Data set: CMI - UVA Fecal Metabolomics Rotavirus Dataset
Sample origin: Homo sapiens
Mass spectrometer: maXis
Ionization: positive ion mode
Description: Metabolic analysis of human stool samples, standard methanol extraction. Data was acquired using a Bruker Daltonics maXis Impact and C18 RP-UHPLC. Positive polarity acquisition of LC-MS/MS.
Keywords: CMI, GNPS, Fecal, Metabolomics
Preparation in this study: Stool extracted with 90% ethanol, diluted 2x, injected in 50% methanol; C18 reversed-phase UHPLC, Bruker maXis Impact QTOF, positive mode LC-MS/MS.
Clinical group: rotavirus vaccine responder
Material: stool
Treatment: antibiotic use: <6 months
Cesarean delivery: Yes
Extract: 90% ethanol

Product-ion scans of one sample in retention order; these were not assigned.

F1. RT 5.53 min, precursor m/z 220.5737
**major (over 15%)** 105.034
**minor (up to 15%)** 215.025 197.015 77.038 163.077 218.070 160.990 106.036 179.001 161.995

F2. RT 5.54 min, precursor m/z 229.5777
**major (over 15%)** 105.033 215.023 197.017 160.991
**minor (up to 15%)** 179.002 209.127 116.981 108.914 209.067 175.003

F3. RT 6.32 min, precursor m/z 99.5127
**major (over 15%)** 97.010
**minor (up to 15%)** 88.081 88.023 88.003 75.935

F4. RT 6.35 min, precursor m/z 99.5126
**major (over 15%)** 97.010 98.006 88.002 89.004
**minor (up to 15%)** 96.007 87.003 78.999

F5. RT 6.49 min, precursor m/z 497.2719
**major (over 15%)** 497.270 89.059 133.088
**minor (up to 15%)** 244.170 283.181 479.391 202.085 193.008 480.413 280.278

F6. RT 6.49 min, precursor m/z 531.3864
**major (over 15%)** 531.389
**minor (up to 15%)** 457.325 528.387 89.059 112.081 529.362 261.115 253.912 281.103 213.096

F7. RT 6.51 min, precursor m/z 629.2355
**major (over 15%)** 629.238 261.110 133.087
**minor (up to 15%)** 627.390 95.085 223.068 262.118 612.477 123.122 236.179

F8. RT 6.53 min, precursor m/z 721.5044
**major (over 15%)** 721.505
**minor (up to 15%)** 81.068 271.157 311.241 351.217 111.083 227.075 121.107 139.079 191.061

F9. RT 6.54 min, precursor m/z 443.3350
**major (over 15%)** 443.336
**minor (up to 15%)** 407.331 231.050 135.121 109.101 301.061 360.061 133.101 145.103 202.850

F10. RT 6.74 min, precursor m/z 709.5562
**major (over 15%)** 353.268 379.283 380.289
**minor (up to 15%)** 354.270 707.486 363.264 707.442 393.206 622.029 185.007

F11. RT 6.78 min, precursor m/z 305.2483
**major (over 15%)** 305.250 107.086 191.184 91.053 133.930 79.052 218.867 121.103 163.077 221.150

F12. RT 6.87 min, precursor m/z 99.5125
**major (over 15%)** 88.005 97.010 98.008
**minor (up to 15%)** 88.090 97.949 89.004 89.086 97.135

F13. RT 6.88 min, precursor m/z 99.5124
**major (over 15%)** 97.010 88.003 89.003 78.998 98.007
**minor (up to 15%)** 79.997 82.994 91.004 76.931 81.068

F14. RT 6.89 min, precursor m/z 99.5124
**major (over 15%)** 97.010 88.005 78.998 98.009
**minor (up to 15%)** 89.002 91.008 77.998

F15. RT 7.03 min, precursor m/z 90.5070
**major (over 15%)** 88.004 87.002 88.997 84.944 78.999

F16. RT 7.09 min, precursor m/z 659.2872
**major (over 15%)** 659.287 657.457
**minor (up to 15%)** 545.093 192.999 363.289 208.049 407.276 181.088 387.253 580.752

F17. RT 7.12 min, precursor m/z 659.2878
**major (over 15%)** 659.286 657.445
**minor (up to 15%)** 329.213 315.092 177.009 291.203 247.167 80.942 124.048 227.122

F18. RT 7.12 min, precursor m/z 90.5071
**major (over 15%)** 88.004 84.995 79.127 89.003

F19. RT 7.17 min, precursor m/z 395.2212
**major (over 15%)** 367.203 349.188 116.972 174.990 331.177 369.196 189.008 368.203 185.004 143.002

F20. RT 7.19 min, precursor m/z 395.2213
**major (over 15%)** 367.199 349.190 331.180 174.991 369.198 131.000 189.007 116.972 351.185 177.006

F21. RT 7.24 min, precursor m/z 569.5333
**major (over 15%)** 569.534 107.087
**minor (up to 15%)** 97.104 83.087 527.994 75.026 337.108 169.018 324.142 207.012

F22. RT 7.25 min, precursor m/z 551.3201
**major (over 15%)** 551.321
**minor (up to 15%)** 225.048 355.074 95.009 528.011 282.057 117.961 207.035 285.000 223.064

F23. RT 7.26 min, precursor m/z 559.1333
**major (over 15%)** 559.131
**minor (up to 15%)** 223.066 226.060 269.831 313.293 557.398 227.036 207.136 533.303 229.017

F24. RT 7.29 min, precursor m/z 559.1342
**major (over 15%)** 559.134
**minor (up to 15%)** 357.061 373.091 223.067 301.062 291.013 557.237 300.070 374.102 373.010

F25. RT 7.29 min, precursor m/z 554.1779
**major (over 15%)** 223.068 225.041 207.034 355.073 371.101 297.091 356.069 300.062 301.061 299.060

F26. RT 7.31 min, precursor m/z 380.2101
**major (over 15%)** 339.184 357.195 189.005 191.004 337.167 203.025 174.992 185.013 131.000 199.031

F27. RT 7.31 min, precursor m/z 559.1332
**major (over 15%)** 559.130
**minor (up to 15%)** 123.041 371.105 297.084 253.139 373.111 372.105 97.067 167.057 105.029

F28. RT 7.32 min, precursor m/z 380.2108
**major (over 15%)** 357.194 339.184 189.007 199.030 203.023 140.994 131.001 174.992 185.010 337.170

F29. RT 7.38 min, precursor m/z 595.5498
**major (over 15%)** 595.549
**minor (up to 15%)** 111.118 331.291 121.100 97.101 337.106 557.299 412.375 263.058 75.026

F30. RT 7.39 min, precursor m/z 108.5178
**major (over 15%)** 97.010 88.005 106.015 87.003 98.004 96.012 105.017
**minor (up to 15%)** 92.909 89.861

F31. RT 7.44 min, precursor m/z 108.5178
**major (over 15%)** 97.010 88.005 106.015 97.998 101.008 99.010
**minor (up to 15%)** 87.971 96.868

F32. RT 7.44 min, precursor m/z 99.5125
**major (over 15%)** 97.010 88.004 98.008 79.000
**minor (up to 15%)** 83.998 79.996 89.003

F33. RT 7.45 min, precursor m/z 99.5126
**major (over 15%)** 97.010 88.004 98.008
**minor (up to 15%)** 78.999 79.995 89.003 96.972 91.010

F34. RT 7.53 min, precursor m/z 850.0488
**major (over 15%)** 807.995
**minor (up to 15%)** 299.946 340.926 246.923 543.964 471.962 248.916 245.938 227.924 587.272

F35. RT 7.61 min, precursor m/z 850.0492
**major (over 15%)** 807.995 809.006 245.936
**minor (up to 15%)** 850.042 583.981 95.086 173.990 164.958 228.910 610.359

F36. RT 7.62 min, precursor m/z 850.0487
**major (over 15%)** 808.002
**minor (up to 15%)** 228.915 809.033 248.922 220.139 245.941 583.964 246.921 675.987 139.078

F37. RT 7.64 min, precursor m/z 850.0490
**major (over 15%)** 807.997 809.010
**minor (up to 15%)** 243.942 245.939 850.042 675.985 227.932 299.934 212.921 248.918

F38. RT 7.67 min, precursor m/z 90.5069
**major (over 15%)** 88.004
**minor (up to 15%)** 87.102 84.983

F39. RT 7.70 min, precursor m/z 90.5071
**major (over 15%)** 88.004 85.501 88.505 89.002
**minor (up to 15%)** 80.417

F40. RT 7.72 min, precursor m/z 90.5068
**major (over 15%)** 88.004 89.003 79.000
**minor (up to 15%)** 83.998

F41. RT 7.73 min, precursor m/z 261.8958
**major (over 15%)** 115.964 261.893 238.878 251.906 253.913 124.086 260.098 243.881 147.001 219.873

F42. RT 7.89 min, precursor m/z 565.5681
**major (over 15%)** 282.282 310.311 565.563 299.305 327.338 311.318 281.297 283.285 419.188
**minor (up to 15%)** 195.880

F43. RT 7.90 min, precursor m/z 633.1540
**major (over 15%)** 633.149 225.042
**minor (up to 15%)** 225.064 301.055 357.065 226.049 224.069 227.043 207.032 373.108

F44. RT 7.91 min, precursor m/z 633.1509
**major (over 15%)** 633.153
**minor (up to 15%)** 227.045 301.059 373.104 297.081 225.045 287.007 355.076 356.079 223.067

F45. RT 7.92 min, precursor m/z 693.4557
**major (over 15%)** 693.452
**minor (up to 15%)** 81.069 239.143 186.123 505.329 258.106 291.228 201.171 691.127 227.099

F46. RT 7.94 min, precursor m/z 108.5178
**major (over 15%)** 106.014 88.004 100.015 97.010 79.000 93.034 98.013 107.010
**minor (up to 15%)** 89.906

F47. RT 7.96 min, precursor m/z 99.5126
**major (over 15%)** 97.010 88.004
**minor (up to 15%)** 98.008 83.998 89.003 93.000 78.997 80.998

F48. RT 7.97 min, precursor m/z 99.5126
**major (over 15%)** 97.009 88.004 98.006
**minor (up to 15%)** 79.000 84.996

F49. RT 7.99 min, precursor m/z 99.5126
**major (over 15%)** 97.009 88.004 98.002 79.000
**minor (up to 15%)** 89.002 83.998 79.997 81.053 76.938

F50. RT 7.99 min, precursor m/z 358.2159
**major (over 15%)** 176.971 178.964 236.993 189.978 234.011 177.970 79.055 149.944 117.961 133.977

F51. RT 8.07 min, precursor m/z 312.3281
**major (over 15%)** 312.328
**minor (up to 15%)** 149.060 102.091 149.135 81.070 105.034 145.036 88.074 159.119 100.955

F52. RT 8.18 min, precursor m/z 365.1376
**major (over 15%)** 365.139
**minor (up to 15%)** 137.138 135.085 113.061 147.118 98.108 110.106 155.105 153.973 264.268

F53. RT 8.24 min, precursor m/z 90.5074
**major (over 15%)** 88.005

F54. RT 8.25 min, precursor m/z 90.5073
**major (over 15%)** 88.003 88.505

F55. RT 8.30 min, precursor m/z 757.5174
**major (over 15%)** 757.521
**minor (up to 15%)** 447.298 505.338 184.074 349.062 679.466 251.794 755.534 251.067 754.412

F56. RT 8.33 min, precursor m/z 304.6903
**major (over 15%)** 139.989 116.973 118.969 110.105 209.878 269.180 187.012 280.172 98.964 187.114

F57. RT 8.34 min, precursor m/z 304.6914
**major (over 15%)** 139.988 141.987 191.107 118.967 191.093 116.973
**minor (up to 15%)** 176.102 265.207 173.968 203.106

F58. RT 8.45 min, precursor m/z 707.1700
**major (over 15%)** 707.171
**minor (up to 15%)** 365.141 355.072 299.063 227.040 356.067 284.041 287.013 204.996 373.110

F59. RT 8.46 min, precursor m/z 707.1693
**major (over 15%)** 707.169
**minor (up to 15%)** 356.058 285.028 431.094 270.973 357.084 373.093 161.983 268.004 299.058

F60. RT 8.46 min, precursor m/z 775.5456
**major (over 15%)** 115.075 157.103 505.336 186.129 215.147 563.374 117.093 233.176 447.294 157.120

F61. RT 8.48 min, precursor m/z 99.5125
**major (over 15%)** 88.005 97.010
**minor (up to 15%)** 97.999 89.887 80.938

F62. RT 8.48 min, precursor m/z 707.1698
**major (over 15%)** 707.169
**minor (up to 15%)** 355.071 227.043 299.059 301.058 356.076 372.099 365.136 430.087 371.098

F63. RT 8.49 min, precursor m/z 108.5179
**major (over 15%)** 97.010 88.003
**minor (up to 15%)** 98.009 78.998 79.997 98.962

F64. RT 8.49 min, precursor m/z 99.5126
**major (over 15%)** 97.010 98.008
**minor (up to 15%)** 88.003 78.998 79.999 97.955

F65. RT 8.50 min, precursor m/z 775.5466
**major (over 15%)** 186.126 117.091 81.032 157.105 447.294 563.376 389.252 99.082 505.343 331.217

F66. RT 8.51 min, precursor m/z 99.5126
**major (over 15%)** 97.010 88.005 79.002 85.991 79.985
**minor (up to 15%)** 83.996 98.009

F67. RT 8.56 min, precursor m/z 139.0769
**major (over 15%)** 139.077 116.973
**minor (up to 15%)** 118.965 123.120 98.063 97.065 99.963 103.113 121.065 98.960

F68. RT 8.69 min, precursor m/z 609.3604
**major (over 15%)** 609.359
**minor (up to 15%)** 607.438 423.364 85.100 403.760 215.178 270.046 521.316 252.129 193.126

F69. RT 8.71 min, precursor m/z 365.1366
**major (over 15%)** 365.140
**minor (up to 15%)** 178.988 125.094 192.142 117.979 76.933 173.055 293.208 115.075 120.884

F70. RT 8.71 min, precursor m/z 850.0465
**major (over 15%)** 808.004 283.264
**minor (up to 15%)** 675.976 245.935 227.928 850.043 809.007 319.931 563.971 265.252

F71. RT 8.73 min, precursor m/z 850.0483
**major (over 15%)** 808.005 809.000
**minor (up to 15%)** 675.980 283.267 245.938 265.260 246.925 247.248 655.977 547.512

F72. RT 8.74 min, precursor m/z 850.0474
**major (over 15%)** 808.003 265.256 675.989
**minor (up to 15%)** 283.268 809.013 228.911 245.938 236.950 182.969 850.045

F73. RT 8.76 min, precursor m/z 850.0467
**major (over 15%)** 808.001 265.255 808.992
**minor (up to 15%)** 245.939 850.049 675.982 283.266 227.925 175.989 236.970

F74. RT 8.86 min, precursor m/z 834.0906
**major (over 15%)** 186.125 505.337 389.255 117.091 175.132 563.377 99.081 157.107 503.326 738.499

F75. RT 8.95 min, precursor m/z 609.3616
**major (over 15%)** 609.362
**minor (up to 15%)** 197.081 146.106 125.021 607.461 121.097 133.099 227.085 329.173 388.205

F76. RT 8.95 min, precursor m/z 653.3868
**major (over 15%)** 653.386 411.362 311.292 264.269 337.103
**minor (up to 15%)** 632.642 338.114 331.215 412.369 651.439

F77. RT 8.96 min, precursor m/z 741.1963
**major (over 15%)** 299.063 359.029 262.253 167.059 355.074 300.062 281.053 149.046 239.096 225.045

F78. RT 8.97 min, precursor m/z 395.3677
**major (over 15%)** 395.366 81.069 111.118
**minor (up to 15%)** 134.104 95.088 375.167 175.137 367.073 83.085 161.129

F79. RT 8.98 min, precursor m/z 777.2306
**major (over 15%)** 225.041 693.989 371.108 299.060 285.012 355.073 359.027 372.105 446.128 117.093

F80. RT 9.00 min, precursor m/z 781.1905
**major (over 15%)** 693.995 781.189 117.091 175.137 268.006 355.073 372.103 371.101 225.044 299.064

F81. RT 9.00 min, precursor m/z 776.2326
**major (over 15%)** 693.992 223.067 225.044 371.104 355.077 359.028 117.091 299.065 373.109 281.049

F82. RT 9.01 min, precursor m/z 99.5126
**major (over 15%)** 97.009 88.005
**minor (up to 15%)** 98.009 83.999 78.998 92.002 93.001 84.946 81.027 97.092

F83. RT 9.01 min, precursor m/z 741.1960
**major (over 15%)** 299.064 117.092 149.045 300.063 359.033 281.054 344.975 225.046 429.089 504.116

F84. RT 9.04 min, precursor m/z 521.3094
**major (over 15%)** 521.310
**minor (up to 15%)** 225.048 299.060 83.049 221.851 473.002 167.179 367.150 131.088 409.189

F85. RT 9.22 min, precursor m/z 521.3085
**major (over 15%)** 521.309
**minor (up to 15%)** 223.063 215.029 299.059 358.809 137.135 168.058 287.017 299.874 460.362

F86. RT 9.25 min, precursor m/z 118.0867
**major (over 15%)** 118.088 76.932

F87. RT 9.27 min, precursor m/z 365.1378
**major (over 15%)** 365.140
**minor (up to 15%)** 125.135 92.947 121.056 117.975 123.973 193.087 297.843 137.057 300.068

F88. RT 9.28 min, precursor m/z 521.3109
**major (over 15%)** 521.310 299.063
**minor (up to 15%)** 167.058 149.047 225.024 225.045 170.060 415.048 199.060 262.255

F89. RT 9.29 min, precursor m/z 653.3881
**major (over 15%)** 653.387
**minor (up to 15%)** 265.277 337.112 338.104 282.276 521.316 243.091 650.657 266.992 123.120

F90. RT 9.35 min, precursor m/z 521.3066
**major (over 15%)** 521.311
**minor (up to 15%)** 167.058 225.047 299.065 223.069 415.036 287.113 300.063 301.059 97.064

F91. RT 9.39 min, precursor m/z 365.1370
**major (over 15%)** 365.140 88.075
**minor (up to 15%)** 363.175 244.099 97.101 103.090 128.107 85.103 163.105 85.063

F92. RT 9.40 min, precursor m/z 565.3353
**major (over 15%)** 565.336 282.279
**minor (up to 15%)** 264.263 311.319 310.319 190.903 204.016 234.222 264.229 137.092

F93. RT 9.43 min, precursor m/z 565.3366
**major (over 15%)** 565.337 310.313 264.273 282.279
**minor (up to 15%)** 283.279 299.310 217.000 108.080 364.082 549.308

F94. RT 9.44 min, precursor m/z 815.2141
**major (over 15%)** 355.071 299.063 239.096 149.046 266.998 281.051 359.030 356.072 301.060 268.979

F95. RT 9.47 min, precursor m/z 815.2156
**major (over 15%)** 355.073 299.062 239.095 281.050 359.035 356.072 285.008 429.093 221.084 149.046

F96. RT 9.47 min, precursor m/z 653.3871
**major (over 15%)** 653.388 337.108
**minor (up to 15%)** 264.276 265.275 338.109 123.041 632.632 225.045 99.118 165.057

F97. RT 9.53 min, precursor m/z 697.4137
**major (over 15%)** 697.414
**minor (up to 15%)** 170.091 197.082 89.059 315.155 288.901 184.112 663.365 473.097 219.131

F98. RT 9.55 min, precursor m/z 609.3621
**major (over 15%)** 609.362 117.091
**minor (up to 15%)** 175.134 87.042 99.082 108.087 115.074 81.071 123.043 137.105

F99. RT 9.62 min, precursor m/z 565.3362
**major (over 15%)** 565.339
**minor (up to 15%)** 299.301 109.101 282.283 311.311 310.315 563.473 325.138 309.320 81.068

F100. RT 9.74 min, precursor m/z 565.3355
**major (over 15%)** 565.337
**minor (up to 15%)** 282.277 310.308 111.045 223.069 327.337 214.084 123.083 157.125 323.264
